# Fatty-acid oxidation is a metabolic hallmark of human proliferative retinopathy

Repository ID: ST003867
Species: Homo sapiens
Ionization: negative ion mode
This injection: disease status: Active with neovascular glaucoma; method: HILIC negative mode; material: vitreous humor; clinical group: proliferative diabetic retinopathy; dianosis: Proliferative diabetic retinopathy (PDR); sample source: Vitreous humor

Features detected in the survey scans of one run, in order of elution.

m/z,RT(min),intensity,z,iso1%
89.024,12.71,1.2e6,-,-
172.951,12.74,3.3e5,-,-
89.024,12.74,1.2e6,-,-
143.019,12.74,1.3e5,-,-
136.991,12.75,4.1e5,-,-
285.040,12.77,1.3e5,-,-
142.518,12.78,1.6e6,-,-
165.014,12.79,1.8e5,-,-
331.036,12.79,1.3e5,-,-
172.951,12.79,3.3e5,-,-
76.970,12.84,1.3e6,-,-
237.030,12.84,1.3e5,3,39
89.024,12.85,1.1e6,-,-
172.950,12.89,3.1e5,-,-
76.970,12.89,1.2e6,-,-
76.970,12.93,1.3e6,-,-
172.968,12.93,1.5e5,-,-
212.086,12.95,1.5e5,-,-
155.947,12.95,7.2e5,-,-
120.022,12.97,1.2e6,-,-
76.970,12.99,1.3e6,-,-
273.053,13.01,1.4e5,-,-
172.950,13.01,3.5e5,-,-
76.970,13.02,1.4e6,-,-
172.950,13.03,3.4e5,-,-
76.970,13.03,1.3e6,-,-
89.024,13.03,1.2e6,-,-
172.966,13.03,4.0e5,-,-
75.009,13.08,1.5e5,-,-
273.053,13.12,1.2e5,3,48
76.970,13.13,1.3e6,-,-
172.968,13.14,1.6e5,-,-
212.065,13.14,1.5e5,-,-
89.024,13.15,9.2e5,-,-
76.970,13.20,1.3e6,-,-
120.022,13.20,4.9e5,-,-
95.980,13.21,4.1e5,-,-
136.991,13.21,3.4e5,-,-
89.024,13.21,1.2e6,-,-
172.951,13.21,4.1e5,-,-
